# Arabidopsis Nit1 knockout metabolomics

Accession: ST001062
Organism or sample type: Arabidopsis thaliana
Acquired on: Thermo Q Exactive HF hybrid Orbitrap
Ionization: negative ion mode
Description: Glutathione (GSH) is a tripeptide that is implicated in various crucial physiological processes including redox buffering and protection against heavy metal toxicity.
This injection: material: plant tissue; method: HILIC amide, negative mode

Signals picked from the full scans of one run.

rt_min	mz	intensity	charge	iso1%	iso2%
8.61	271.9744	3.0e5	-	-	-
8.61	131.4582	2.7e5	-	-	-
8.61	415.0856	2.5e5	-	-	-
8.62	266.0706	2.6e6	1	13	-
8.62	404.1049	1.9e6	-	-	-
8.62	100.9324	7.2e5	-	-	-
8.62	329.0663	5.7e5	-	-	-
8.62	199.0331	4.8e5	-	-	-
8.62	387.1150	3.4e5	-	-	-
8.62	341.1091	3.2e5	-	-	-
8.63	300.0815	1.7e6	-	-	-
8.63	120.0113	1.2e6	-	-	-
8.63	133.0405	8.5e5	-	-	-
8.63	277.1042	7.0e5	-	-	-
8.63	608.1881	3.1e5	-	-	-
8.63	358.1260	2.9e5	-	-	-
8.64	292.0675	1.7e6	-	-	-
8.64	237.0437	1.4e6	-	-	-
8.64	182.9962	1.4e6	-	-	-
8.64	221.0664	1.2e6	-	-	-
8.64	175.0241	1.2e6	-	-	-
8.64	215.0322	1.2e6	-	-	-
8.64	150.0221	9.5e5	-	-	-
8.64	108.0113	7.2e5	-	-	-
8.64	194.0123	6.7e5	-	-	-
8.64	151.0761	6.7e5	-	-	-
8.64	194.0486	6.3e5	-	-	-
8.64	132.9866	5.3e5	-	-	-
8.64	161.0559	4.5e5	-	-	-
8.64	209.0122	4.2e5	-	-	-
8.64	111.0076	4.2e5	-	-	-
8.64	306.0486	4.2e5	-	-	-
8.64	237.0185	3.7e5	-	-	-
8.64	262.0756	3.3e5	-	-	-
8.64	323.0077	2.8e5	-	-	-
8.64	261.0730	2.5e5	-	-	-
8.65	287.0344	9.9e5	-	-	-
8.65	87.0075	9.4e5	-	-	-
8.65	301.0201	9.1e5	-	-	-
8.65	145.5600	9.1e5	-	-	-
8.65	283.0494	9.0e5	-	-	-
8.65	150.0669	7.0e5	-	-	-
8.65	148.0571	6.6e5	-	-	-
8.65	238.0753	5.2e5	-	-	-
8.65	255.0544	4.9e5	-	-	-
8.65	213.0167	4.3e5	-	-	-
8.65	85.0282	4.3e5	-	-	-
8.65	318.0999	3.1e5	-	-	-
8.65	201.9808	3.0e5	-	-	-
8.65	129.0183	1.8e6	-	-	-
8.65	251.0408	1.7e6	-	-	-
8.65	331.0553	1.5e6	-	-	-
8.65	143.9128	8.7e5	-	-	-
8.65	148.2243	8.1e5	-	-	-
8.65	105.0737	5.9e5	-	-	-
8.65	383.1148	5.1e5	-	-	-
8.65	245.9711	4.0e5	-	-	-
8.65	244.0226	3.6e5	-	-	-
8.66	180.9805	3.5e6	-	-	-
8.66	173.0560	2.3e6	-	-	-
8.66	337.0634	8.8e5	-	-	-
8.66	145.5620	7.2e5	-	-	-
8.66	146.5304	7.1e5	-	-	-
8.66	353.0371	6.1e5	-	-	-
8.66	336.0939	5.1e5	-	-	-
8.66	183.9700	4.9e5	-	-	-
8.66	136.9903	4.3e5	-	-	-
8.66	293.0993	3.6e5	-	-	-
8.66	214.0329	3.0e5	-	-	-
8.67	352.0709	3.4e5	-	-	-
8.68	316.0676	1.2e6	1	15	-
8.68	369.0678	2.6e5	-	-	-
8.68	114.0549	2.6e5	-	-	-
8.69	207.0506	4.0e6	1	9	1
8.69	262.0569	3.7e6	1	10	-
8.69	305.0450	3.4e6	-	-	-
8.69	280.1039	1.6e6	-	-	-
8.69	193.0348	1.4e6	-	-	-
8.69	321.1416	8.8e5	-	-	-
8.69	146.0787	8.5e5	-	-	-
8.69	231.0232	7.6e5	-	-	-
8.69	118.0498	4.7e5	-	-	-
8.69	202.0353	4.7e5	-	-	-
8.69	99.0075	4.1e5	-	-	-
8.69	241.0465	4.0e5	-	-	-
8.69	286.9741	3.5e5	-	-	-
8.69	217.0827	3.4e5	-	-	-
8.69	190.0715	3.1e5	-	-	-
8.69	265.0565	2.9e5	-	-	-
8.69	286.1045	2.9e5	-	-	-
8.70	227.1147	9.3e5	-	-	-
8.70	516.2050	8.9e5	-	-	-
8.70	343.1235	8.1e5	1	8	-
8.70	88.9868	6.4e5	-	-	-
8.70	161.0082	5.7e5	-	-	-
8.70	219.0982	5.0e5	-	-	-
8.70	236.0775	3.6e5	-	-	-
8.70	133.0208	3.0e5	-	-	-
8.70	272.0655	2.8e5	-	-	-
8.70	104.0341	1.2e6	-	-	-
